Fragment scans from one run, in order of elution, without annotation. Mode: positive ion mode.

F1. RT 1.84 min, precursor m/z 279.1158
113.147:22 136.175:12 163.116:31 175.083:19 179.053:12 179.985:31 189.147:13 201.028:24 201.928:23 205.836:27 212.117:12 216.867:17 217.212:18 219.045:100 220.076:27 233.178:18 234.867:50 237.928:37 240.991:12 244.961:46 248.022:11 249.115:13 251.034:36 257.934:18 258.956:41 259.993:43 261.117:26 262.008:39 268.959:11 276.724:33

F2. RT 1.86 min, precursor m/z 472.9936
171.010:10 233.973:12 273.053:10 310.104:18 313.988:14 315.018:17 326.273:12 334.099:11 337.191:12 344.866:9 364.081:52 365.008:100 365.952:12 374.306:10 394.037:38 394.846:11 395.070:13 400.795:18 407.023:65 411.981:33 418.331:13 425.863:12 426.155:12 427.152:15 440.334:10 443.190:12 444.240:20 445.239:43 445.945:14 454.277:10 455.059:14 456.081:13 456.549:12 457.264:13 464.116:17 465.432:10

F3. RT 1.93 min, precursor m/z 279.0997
120.022:33 121.058:50 123.048:21 133.116:46 148.961:32 150.835:25 157.022:16 159.022:18 175.124:47 178.147:19 180.117:100 185.053:21 197.834:32 201.094:18 218.933:30 219.106:20 233.978:36 235.068:59 240.966:24 243.164:25 244.158:19 247.084:24 252.022:36 257.111:37 258.000:52 259.172:74 260.810:90 261.076:52 262.016:39 263.207:54 263.985:25 276.085:18

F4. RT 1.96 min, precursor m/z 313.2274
123.003:33 179.112:79 183.928:27 200.959:19 211.209:14 219.167:26 226.053:43 238.934:17 242.803:22 251.074:19 253.929:86 257.250:41 258.186:17 263.834:26 265.991:39 266.994:47 268.116:24 268.772:14 269.086:36 269.866:17 270.152:15 275.209:20 276.084:18 283.303:16 284.022:29 294.168:100 295.135:76 295.953:29 296.118:24 299.108:52 302.990:25

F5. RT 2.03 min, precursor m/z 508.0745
306.986:13 331.028:28 332.000:12 344.803:8 349.098:13 349.947:15 350.212:10 352.128:11 384.959:10 389.360:8 393.991:7 402.928:10 428.008:11 437.337:10 444.020:15 447.977:7 461.113:19 468.147:15 472.062:15 473.081:10 480.395:7 481.761:8 482.916:11 484.461:7 485.509:9 485.780:8 486.305:14 486.993:15 487.233:10 489.042:10 489.265:8 490.084:100 491.118:33 492.000:10 493.408:9 497.990:7

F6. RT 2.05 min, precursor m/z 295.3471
119.084:21 181.010:21 209.895:23 210.959:20 214.968:18 223.148:57 225.257:35 227.115:27 238.288:53 239.124:52 253.166:98 267.141:35 271.859:21 273.756:28 274.790:37 276.020:100 277.058:56 278.020:58 278.193:22 279.077:53 279.234:23

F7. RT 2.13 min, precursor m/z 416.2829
286.026:45 286.933:4 297.084:5 298.047:19 299.047:4 369.133:5 370.063:100 371.064:40 386.976:5 388.265:68 389.096:54 389.406:34 389.694:29 390.034:28 390.407:15 390.794:13 391.130:6

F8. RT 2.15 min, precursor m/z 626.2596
211.965:10 229.962:8 233.069:7 268.119:7 286.023:63 286.910:13 297.069:9 298.045:58 299.005:10 305.141:11 310.177:16 311.195:9 324.041:7 370.045:100 371.068:8 388.022:13 388.342:11 388.818:8 390.419:16 394.158:8 453.938:8 467.072:9 467.932:29 468.904:7 470.968:8 490.574:8 492.228:8 547.304:9 548.616:8 568.185:7 581.208:11 603.175:9 606.866:7 607.081:7 608.772:11 616.212:9

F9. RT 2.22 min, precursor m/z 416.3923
286.011:39 287.074:6 298.075:18 370.037:100 371.044:36 372.062:10 387.291:6 388.070:51 388.460:62 388.843:53 389.419:50 389.738:36 390.125:22 390.959:6 397.095:5

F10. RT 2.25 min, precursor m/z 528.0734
198.988:6 202.053:7 286.007:70 287.048:9 297.037:14 298.096:23 305.334:7 311.143:6 326.082:8 370.020:100 371.056:18 372.056:8 374.426:8 387.394:6 387.828:20 388.212:36 389.105:18 389.425:18 390.112:20 390.959:9 428.366:6 448.044:8 460.976:10 464.094:10 465.066:7 466.777:10 467.916:10 481.201:8 482.893:7 483.987:9 484.781:6 492.925:8 498.894:13 509.717:12 510.142:6 511.259:6

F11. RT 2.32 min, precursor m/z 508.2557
331.068:37 332.027:9 349.035:26 349.895:6 350.089:10 367.891:5 379.952:4 444.043:12 445.063:6 445.958:5 447.040:5 454.024:5 460.894:9 463.908:4 471.988:10 472.161:6 474.024:5 478.773:4 485.751:6 487.204:5 487.852:6 489.027:4 489.745:5 490.073:100 491.059:40 492.089:8 498.158:5

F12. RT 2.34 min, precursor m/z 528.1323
245.115:47 286.016:43 320.928:41 334.053:38 346.982:31 360.710:32 369.023:38 369.989:36 374.773:40 374.999:30 417.061:31 422.970:38 435.803:32 437.073:33 448.022:36 453.761:57 466.150:37 467.087:34 467.973:39 469.228:47 473.423:100 487.116:32 491.077:44 494.960:40 496.305:54 498.460:28 498.928:40 500.191:53 501.219:33 503.709:33 505.015:30 505.323:30 509.803:32 510.222:31 515.116:42 518.003:29

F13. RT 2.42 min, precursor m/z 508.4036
313.986:14 328.029:12 330.967:21 332.033:20 348.140:16 349.034:67 350.096:22 351.091:18 367.077:11 379.098:12 398.100:17 401.430:11 412.101:14 444.116:14 446.095:38 447.037:11 453.958:18 454.994:23 460.871:24 461.080:13 462.820:11 464.102:13 465.123:15 472.073:38 473.012:19 474.090:13 482.203:19 483.245:24 486.419:12 487.792:13 488.519:18 489.089:31 490.016:100 491.027:49 491.262:13 492.153:19

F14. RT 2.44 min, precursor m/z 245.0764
102.053:8 113.867:9 120.032:100 131.044:11 141.147:12 147.178:15 151.116:12 172.918:10 179.897:8 180.214:7 181.084:21 186.182:8 187.022:8 197.090:18 197.938:6 198.959:7 200.084:13 201.209:15 203.836:16 204.094:10 204.896:6 211.990:6 213.116:15 215.054:68 215.951:17 217.114:73 221.966:12 223.750:18 225.159:28 226.114:18 226.771:8 227.132:38 229.084:18 231.053:9

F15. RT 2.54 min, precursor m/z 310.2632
165.063:7 177.147:7 195.017:20 234.036:10 246.081:15 262.057:100 263.002:15 274.046:5 280.070:50 281.006:7 292.036:13

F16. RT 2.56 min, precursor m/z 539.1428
227.986:10 245.987:5 285.956:37 286.982:11 296.973:6 329.113:5 340.064:8 341.077:8 342.033:5 369.102:4 370.043:68 371.020:9 380.911:49 381.686:10 381.949:50 382.957:15 383.914:5 385.652:6 386.000:100 386.712:8 386.991:26 387.882:5 388.078:4 388.857:5 490.957:5 491.990:11 494.741:4 500.427:6 502.042:4 515.016:9 517.483:7 519.133:5 519.852:6 520.979:8 521.612:7 521.984:15

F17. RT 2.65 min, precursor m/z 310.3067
131.080:5 167.053:5 177.015:14 195.019:9 233.968:8 246.103:12 262.029:100 263.012:18 273.020:9 280.038:41 281.010:10 292.012:9

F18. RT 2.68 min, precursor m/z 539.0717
227.944:24 285.970:51 294.102:21 298.867:18 301.116:20 335.020:16 370.083:43 371.048:31 380.834:61 381.772:17 381.989:42 382.953:16 386.034:100 402.242:22 412.866:18 420.961:17 441.962:24 450.397:17 457.740:17 462.511:16 466.366:23 475.043:20 491.020:20 492.082:44 493.126:46 493.985:31 504.882:17 510.988:18 518.613:28 519.962:51 520.762:33 521.000:21 521.574:34 521.802:16 522.171:27 522.807:24

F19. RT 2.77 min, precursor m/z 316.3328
102.137:100 115.111:9 128.154:5 169.084:4 184.189:13 216.068:4 227.774:6 252.084:4 254.893:10 287.944:7 293.967:5 296.927:7 297.927:6

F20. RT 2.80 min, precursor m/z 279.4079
145.066:58 149.053:29 153.021:26 161.202:36 187.026:63 189.084:32 196.063:44 200.996:37 205.984:51 208.018:58 209.884:40 219.107:90 219.803:29 220.066:39 222.928:30 224.910:44 226.084:23 229.994:39 233.131:83 233.898:61 234.803:33 234.999:43 235.959:38 237.909:100 244.022:25 250.053:25 251.163:31 254.187:53 255.976:80 259.881:49 260.161:39 260.797:61 261.075:50 261.987:63 263.135:44 263.991:41

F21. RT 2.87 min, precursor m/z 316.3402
102.131:100 115.073:12 123.158:49 154.178:5 167.156:5 175.053:5 185.146:7 199.026:15 219.072:9 228.101:5 237.146:5 238.083:19 240.053:8 242.741:7 245.236:6 248.021:6 249.147:9 252.937:11 254.719:11 257.710:7 269.214:7 272.061:5 287.058:20 287.809:6 287.981:5 288.908:6 291.334:7 293.178:5 293.783:10 295.927:6 296.983:17 298.070:9 299.062:6 299.235:7 300.029:22 301.989:10

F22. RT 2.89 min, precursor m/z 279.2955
109.086:16 148.958:18 151.053:20 163.053:25 175.053:24 179.147:23 180.037:22 180.834:41 187.147:34 189.147:39 189.924:16 190.865:17 191.143:67 201.003:37 203.116:27 205.042:26 218.979:82 219.970:49 221.025:25 221.928:28 223.118:68 232.022:37 233.803:24 234.939:100 239.012:21 241.991:22 242.994:25 244.991:16 248.834:28 250.116:32 251.026:38 252.971:17 259.887:32 261.140:39 262.144:28 263.968:25

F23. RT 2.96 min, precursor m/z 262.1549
113.987:8 129.991:6 136.032:9 147.142:7 157.962:68 160.130:8 174.020:7 175.127:9 175.975:54 176.932:15 177.944:10 186.053:8 187.209:5 187.820:7 188.928:6 189.911:33 192.053:5 202.896:5 203.925:61 216.928:9 217.184:5 217.893:81 219.164:10 221.867:18 222.278:5 233.108:11 233.955:100 234.970:72 240.084:9 241.898:6 243.163:18 243.918:12 245.146:17 245.834:5 252.240:5 253.897:5

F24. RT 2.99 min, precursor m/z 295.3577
137.078:39 156.147:19 189.147:20 210.084:17 211.079:28 215.097:21 218.103:24 220.854:20 227.084:21 229.146:17 230.991:22 234.022:21 235.865:23 237.073:34 239.205:41 241.197:50 248.040:18 248.899:31 249.974:21 253.203:86 259.118:63 261.215:19 263.116:40 266.806:27 271.829:24 272.181:30 275.025:33 275.865:23 276.083:34 276.287:16 276.788:17 277.117:100 277.916:26 279.137:36 281.960:21 287.084:34

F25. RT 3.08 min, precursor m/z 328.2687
150.052:13 165.068:7 188.053:6 202.096:100 204.991:8 222.959:9 242.147:12 253.089:7 253.837:14 254.105:8 255.086:7 258.099:12 261.211:8 268.096:24 268.991:9 275.980:9 281.027:6 283.149:11 285.803:6 294.147:10 299.115:19 299.951:16 301.084:9 304.023:8 304.747:9 305.304:16 305.772:8 307.869:7 308.194:10 309.120:16 309.908:18 310.303:25 311.048:23 311.363:16 312.132:17 324.116:8

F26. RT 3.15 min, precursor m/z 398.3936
281.998:10 310.137:4 326.100:29 328.060:10 342.078:9 352.036:6 354.052:16 356.099:5 370.063:100 370.989:31 372.048:23 376.440:5 383.038:21 384.040:7

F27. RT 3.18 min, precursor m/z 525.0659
297.022:4 302.040:6 310.020:5 317.344:7 322.961:5 343.979:4 408.139:5 411.432:4 411.967:5 417.333:6 439.930:5 449.989:5 452.065:10 462.932:6 463.098:6 477.972:7 479.087:7 479.843:8 482.366:4 487.866:6 490.814:6 493.046:5 494.682:4 496.036:100 497.030:65 498.048:30 499.023:27 499.771:6 501.311:10 505.989:8 507.005:6 508.256:11

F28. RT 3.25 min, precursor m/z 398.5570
273.974:5 281.898:5 310.066:5 326.117:10 354.005:11 370.046:55 371.048:15 372.082:100 379.051:6 382.996:8

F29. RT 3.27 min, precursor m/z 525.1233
339.922:33 347.117:28 365.037:22 384.147:25 403.106:21 412.102:26 420.944:32 434.920:34 438.115:22 440.533:22 453.001:20 454.850:23 471.001:26 478.008:65 478.702:35 479.078:29 479.980:41 485.803:36 492.451:35 494.303:38 494.760:30 496.059:59 496.684:32 496.995:25 498.004:100 499.088:60 502.149:41 502.834:50 503.842:33 505.322:27 506.031:36 506.723:28 507.000:26 509.074:23 514.305:20 522.617:20

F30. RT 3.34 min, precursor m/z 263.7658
157.996:24 166.046:100 167.027:8 175.913:9 177.037:7 190.021:9 193.945:5 203.879:37 204.918:8 217.049:11 217.946:22 218.994:14 221.919:10 233.984:35 234.987:24 236.960:6 237.295:4 243.931:11 245.154:4 246.075:54 247.016:6

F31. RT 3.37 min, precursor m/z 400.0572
145.078:5 214.022:5 270.959:5 293.178:5 304.209:7 334.057:5 353.124:6 354.046:16 357.161:5 359.193:5 361.991:5 363.063:10 364.092:5 369.974:5 371.052:12 372.055:100 373.033:36 374.044:4 380.792:4 381.063:6 382.086:8 382.982:11 390.209:5 390.896:6 397.959:5

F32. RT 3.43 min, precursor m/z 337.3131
113.063:5 167.046:20 223.031:19 259.003:14 260.112:4 261.984:10 287.029:76 287.994:17 301.063:9 305.036:100 306.001:13 319.057:29

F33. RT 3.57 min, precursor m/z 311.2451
145.123:6 167.043:8 275.058:100 276.020:14 293.031:67 294.060:9

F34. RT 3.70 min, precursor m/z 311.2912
145.087:30 167.040:6 177.037:46 188.074:22 237.062:4 257.071:5 265.946:5 275.041:100 276.105:18 283.104:6 292.006:4 293.028:46 293.990:9

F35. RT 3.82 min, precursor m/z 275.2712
122.146:57 125.116:23 144.965:26 146.945:29 147.135:24 158.933:58 159.088:26 164.147:34 164.931:29 165.097:16 175.178:16 188.147:14 189.084:29 192.240:16 200.099:33 215.084:27 218.927:14 220.144:26 220.960:30 227.116:16 230.022:24 233.091:77 233.207:15 242.084:17 243.147:15 246.094:19 246.936:19 247.139:45 248.056:23 249.956:41 252.865:31 257.036:100 258.068:34 263.959:14 267.084:16 271.711:28

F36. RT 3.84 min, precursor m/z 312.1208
101.022:11 117.022:23 121.147:10 133.084:13 145.071:14 164.209:11 166.898:30 176.022:9 187.973:23 190.067:11 191.110:9 214.928:12 232.953:14 239.205:21 248.053:11 251.965:18 253.112:12 261.127:15 263.984:14 269.058:10 270.040:13 272.026:20 275.100:86 276.089:13 279.014:14 279.182:14 280.105:25 283.199:30 283.858:11 285.079:36 287.115:10 288.006:15 293.068:100 294.107:64 294.892:9 295.186:12

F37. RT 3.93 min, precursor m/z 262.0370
139.147:6 141.924:14 146.928:8 157.949:71 169.879:6 174.894:5 176.020:52 177.101:9 177.866:5 185.043:18 187.886:6 189.116:8 189.924:30 196.158:5 203.928:98 204.982:10 214.065:7 215.002:14 215.980:5 217.901:50 218.078:14 219.133:11 221.782:14 222.215:22 225.029:5 226.897:10 229.122:5 232.923:12 233.973:100 234.903:29 238.147:11 240.147:4 242.113:11 243.019:13 243.803:5 245.150:8

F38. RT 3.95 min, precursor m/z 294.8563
167.024:12 231.042:4 259.089:38 260.060:5 277.069:100 278.081:12

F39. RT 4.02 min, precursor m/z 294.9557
151.083:6 163.070:5 231.056:17 259.054:100 260.013:10 275.064:5 276.102:4 277.074:89 278.027:8

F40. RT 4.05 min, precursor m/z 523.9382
244.096:18 313.987:15 332.948:15 358.981:19 385.242:14 411.104:28 424.078:54 425.197:17 442.104:17 449.053:22 458.053:15 460.097:24 463.025:18 464.453:15 467.980:23 469.011:14 471.980:16 475.997:17 478.036:17 478.988:17 485.998:38 486.974:48 488.020:14 489.988:17 491.128:20 493.039:14 495.071:27 496.036:30 497.014:14 502.127:19 504.049:100 505.007:65 505.972:43 507.101:40 508.084:19 522.020:53

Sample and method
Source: Fungi
Mass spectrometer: amaZon X
Preparation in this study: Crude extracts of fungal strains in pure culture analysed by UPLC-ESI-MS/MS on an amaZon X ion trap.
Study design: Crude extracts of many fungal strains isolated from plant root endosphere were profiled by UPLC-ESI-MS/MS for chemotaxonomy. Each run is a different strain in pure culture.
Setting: root endosphere isolate
Material: crude extract of pure fungal culture
Method: UPLC-ESI-MS/MS, amaZon X
Dataset: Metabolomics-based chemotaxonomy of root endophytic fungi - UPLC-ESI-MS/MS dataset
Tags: Endophytes, Fungi
MassIVE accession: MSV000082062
